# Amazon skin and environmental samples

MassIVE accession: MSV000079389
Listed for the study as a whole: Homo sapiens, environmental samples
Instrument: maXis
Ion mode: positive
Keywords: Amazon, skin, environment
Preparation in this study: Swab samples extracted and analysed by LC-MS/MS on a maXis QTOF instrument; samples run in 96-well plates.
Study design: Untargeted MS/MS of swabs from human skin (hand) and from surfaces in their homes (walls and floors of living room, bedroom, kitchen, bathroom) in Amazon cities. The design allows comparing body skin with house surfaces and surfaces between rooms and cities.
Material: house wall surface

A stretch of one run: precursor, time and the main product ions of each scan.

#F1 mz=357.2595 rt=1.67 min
  357.2580   100
  183.0988   52
  323.2242   28
  153.0916   22
  176.0120   21
  179.0778   21
  113.0633   20
  188.0892   19
  199.0931   19
  212.0886   18
  188.1274   18
  184.0998   18
  199.0356   17
  298.6821   17
  198.0887   17
  289.1696   17
  114.9748   16
  298.0640   16

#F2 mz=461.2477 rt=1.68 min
  301.1397   100
  183.0987   65
  299.1452   33
  205.0790   32
  332.1056   26
  285.1573   24
  306.0835   24
  268.1593   23
  321.1260   23
  235.0837   22
  269.0684   22
  263.0789   21
  180.1052   21
  187.0927   21
  322.2028   21
  207.0064   21
  239.0907   21
  401.1534   21

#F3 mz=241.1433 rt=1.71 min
  222.1208   100
  123.0835   96
  156.0378   77
  224.0955   74
  135.1155   67
  225.1115   67
  95.0522   66
  211.0938   66
  215.1337   64
  183.0995   63
  163.0815   60
  177.1294   60
  205.1087   58
  110.1033   58
  167.1037   58
  195.1408   58
  111.0783   57
  147.1244   55

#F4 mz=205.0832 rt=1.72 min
  205.0793   100
  187.0941   85
  143.0316   65
  151.0756   54
  81.0764   51
  169.0889   41
  125.0966   41
  159.0998   39
  186.0789   39
  158.0833   39
  193.0621   39
  162.9951   38
  186.9512   38
  86.0610   37
  123.0824   37
  149.0258   36
  125.0521   36
  181.0643   35

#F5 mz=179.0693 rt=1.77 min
  179.0686   100
  149.0404   28
  136.1203   27
  162.0396   27
  139.9790   26
  176.0700   26
  160.1290   25
  160.0641   25
  143.1082   24
  163.0977   22
  150.0956   21
  171.0623   20
  153.0768   19
  161.0945   18
  168.0490   17
  121.0976   16
  143.0749   16
  163.0382   15

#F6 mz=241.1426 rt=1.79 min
  241.1399   100
  181.0483   69
  123.0791   63
  181.0810   62
  224.0926   61
  183.0628   53
  197.1832   53
  220.0840   52
  153.0769   50
  223.1387   50
  143.1130   45
  217.0860   45
  173.0730   42
  207.1037   41
  149.1035   41
  139.0750   39
  209.0681   39
  151.0766   36

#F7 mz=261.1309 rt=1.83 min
  261.1316   100
  225.1454   40
  167.1021   39
  88.0794   33
  129.0565   31
  175.0323   30
  233.1158   30
  143.1067   29
  207.1339   27
  99.0790   27
  199.0581   25
  253.1399   25
  121.0321   25
  100.1108   24
  127.0722   24
  102.1018   23
  141.0868   22
  243.2292   22

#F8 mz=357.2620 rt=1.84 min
  357.2600   100
  183.1011   71
  195.0637   52
  355.2777   50
  181.0852   38
  294.0619   26
  301.0956   25
  314.1075   24
  341.1956   23
  179.0690   22
  296.2307   22
  340.1095   22
  177.0475   20
  317.1025   20
  346.9705   19
  146.1062   19
  193.1257   19
  222.0705   19

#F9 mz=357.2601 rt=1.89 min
  357.2591   100
  355.2826   30
  181.0818   28
  299.1255   27
  183.0993   26
  355.1315   24
  184.1026   20
  231.1711   20
  336.0992   20
  166.0884   19
  169.0841   19
  198.0720   19
  223.9110   19
  342.2649   18
  198.1167   18
  199.0907   17
  185.0966   17
  220.9520   17

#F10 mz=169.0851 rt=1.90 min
  169.0843   100
  127.0766   56
  151.0733   47
  94.0739   39
  123.0822   30
  146.0316   30
  126.0321   29
  95.0855   28
  93.0355   27
  109.0637   27
  126.9489   27
  125.0909   27
  127.9544   27
  132.0526   27
  155.0435   27
  159.0746   26
  111.0460   25
  133.0633   25

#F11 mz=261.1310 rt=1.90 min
  261.1307   100
  243.1221   20
  207.1394   19
  179.0821   18
  128.0646   18
  131.0908   16
  238.1509   15
  194.0771   14
  196.1070   14
  185.1206   14
  227.1562   14
  242.1869   14
  227.0604   14
  196.0541   13
  95.0871   13
  141.0961   13
  225.1439   13
  242.1250   13

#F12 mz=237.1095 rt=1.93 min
  170.0860   100
  107.0855   69
  174.0525   69
  175.1453   68
  219.1030   67
  123.0791   63
  89.0578   62
  173.0992   62
  215.1133   61
  97.0650   60
  170.0523   60
  81.0710   57
  196.0069   57
  209.0738   57
  113.0960   56
  192.0692   56
  206.0122   52
  190.0519   51

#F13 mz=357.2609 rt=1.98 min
  357.2623   100
  183.1019   69
  124.0870   31
  355.2784   30
  262.1417   21
  173.0653   21
  109.0628   20
  197.0836   20
  262.0773   20
  271.1304   20
  292.1254   20
  241.1488   19
  256.0616   18
  319.0102   18
  141.0892   18
  174.1550   18
  248.0951   18
  218.1655   17

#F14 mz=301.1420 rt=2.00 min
  301.1441   100
  206.1065   27
  293.1115   26
  149.0551   25
  259.0681   25
  114.1217   23
  179.0450   23
  123.1166   23
  251.1133   22
  199.0778   22
  133.0644   21
  155.1377   21
  204.1078   21
  223.1384   21
  130.1588   21
  257.0837   21
  137.0600   19
  187.0737   18

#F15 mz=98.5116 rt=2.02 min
  98.0744   100

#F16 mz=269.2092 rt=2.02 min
  267.1536   100
  125.0633   68
  163.1145   67
  111.0818   65
  179.0690   60
  183.0306   60
  253.1285   59
  151.0960   57
  113.9667   55
  107.0849   54
  123.1166   54
  129.0529   54
  213.0220   54
  234.1581   54
  95.0503   53
  196.0877   52
  248.1638   52
  227.0835   51

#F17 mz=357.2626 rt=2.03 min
  183.1015   100
  357.2628   71
  223.0879   29
  355.2816   29
  197.1174   26
  249.0760   21
  303.0583   20
  188.0730   20
  127.0767   19
  223.1473   19
  195.0979   19
  301.0025   19
  171.0572   17
  173.0678   17
  291.0797   17
  205.0803   16
  248.0511   16
  97.0983   16

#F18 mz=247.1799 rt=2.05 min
  188.1088   100
  211.1341   51
  201.0434   40
  211.0997   35
  109.0298   32
  231.1319   32
  182.1173   32
  137.0265   30
  218.1096   30
  172.0929   29
  113.0622   28
  119.0370   27
  125.0611   27
  154.9818   26
  89.0617   25
  133.0598   25
  151.1121   25
  165.0525   25

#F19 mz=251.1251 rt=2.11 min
  251.1234   100
  169.1177   12
  233.1217   11
  193.0814   9
  111.0775   9
  159.0797   9
  204.0337   9
  229.0719   9
  241.1300   9
  166.0576   9
  210.0782   9
  144.0634   8
  179.0688   8
  181.0776   8
  193.1256   8
  162.0521   8
  217.1650   7
  234.1853   7

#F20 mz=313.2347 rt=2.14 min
  313.2376   100
  237.0416   23
  134.1098   22
  219.0529   21
  183.1089   21
  258.0375   20
  135.0831   19
  279.1696   19
  188.0019   19
  230.1022   19
  241.0899   18
  299.2630   18
  218.0448   18
  97.0963   17
  155.0714   17
  204.0934   17
  109.1021   17
  209.0537   17

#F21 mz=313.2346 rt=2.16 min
  313.2344   100
  293.2136   22
  97.0964   18
  142.0377   18
  227.1445   17
  292.0620   17
  240.0262   17
  196.0348   17
  195.0978   16
  213.2222   16
  153.0966   15
  235.1417   15
  169.0894   15
  172.0701   15
  279.0569   15
  121.0649   14
  185.1061   14
  273.0519   14

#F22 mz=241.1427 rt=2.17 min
  241.1396   100
  97.0630   70
  99.0435   56
  153.0927   54
  223.0930   51
  115.0793   49
  223.1336   43
  121.1087   41
  205.1273   40
  125.0966   40
  151.0764   38
  225.1511   37
  177.0977   36
  170.0057   35
  228.0833   35
  144.9621   34
  197.1191   34
  219.0686   34

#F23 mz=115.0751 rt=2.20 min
  115.0757   100
  97.0653   90

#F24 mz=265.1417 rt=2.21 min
  265.1414   100
  249.1137   27
  215.0698   20
  85.0662   18
  190.0549   18
  200.0834   18
  249.1472   17
  191.0209   16
  209.0706   16
  247.2419   16
  247.1346   15
  101.0040   15
  196.9880   15
  194.1051   14
  97.0643   14
  176.0755   14
  152.0898   14
  176.9788   13

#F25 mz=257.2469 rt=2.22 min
  257.2487   100
  239.1432   52
  139.0781   52
  89.0598   48
  201.0688   42
  181.0886   41
  171.0365   36
  141.0928   35
  204.0823   34
  117.0886   32
  222.1921   32
  241.1162   32
  215.2010   32
  226.0643   32
  184.0731   31
  248.0544   31
  97.0984   31
  131.1064   29

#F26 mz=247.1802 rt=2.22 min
  247.1797   100
  169.0817   44
  211.1345   44
  172.0963   39
  188.1081   34
  210.1045   34
  212.1352   33
  162.0727   32
  189.1143   31
  219.0767   31
  167.0751   27
  229.1866   27
  231.0474   26
  239.1186   26
  131.0495   25
  211.0972   24
  187.1173   23
  132.0276   23

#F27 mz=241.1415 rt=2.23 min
  241.1425   100
  95.0859   72
  232.0981   64
  161.0965   64
  218.1154   64
  153.1311   54
  181.0512   52
  135.0855   51
  182.9715   51
  223.1354   51
  123.1211   51
  205.1287   50
  97.1081   47
  149.1036   47
  154.0575   46
  163.0764   46
  181.0885   46
  195.0701   46

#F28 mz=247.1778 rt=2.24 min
  188.1056   100
  189.1117   38
  216.0884   34
  225.0699   31
  200.1001   31
  153.1335   28
  161.0997   28
  172.1015   28
  98.9822   27
  107.0749   26
  190.1315   26
  240.0817   26
  216.1176   26
  229.0963   24
  229.1458   24
  132.0207   24
  153.0946   24
  213.0017   23

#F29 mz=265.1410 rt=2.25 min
  265.1405   100
  169.0660   23
  87.0450   19
  201.1165   18
  193.0759   18
  123.1144   18
  249.1167   17
  97.1081   16
  229.1262   15
  133.0804   15
  130.0521   14
  157.0601   14
  241.0745   14
  191.1031   14
  112.0855   14
  113.9708   14
  211.0534   14
  247.2311   14

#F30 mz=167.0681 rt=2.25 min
  149.0231   100
  167.0692   41
  149.0962   30
  125.9869   27
  139.0703   25
  116.9637   19
  107.0869   18
  143.9657   18
  150.0274   18
  123.0852   17
  149.9738   17
  106.0177   17
  164.0654   17
  84.9622   16
  130.9810   16
  150.0907   16
  136.9428   15
  141.0938   15
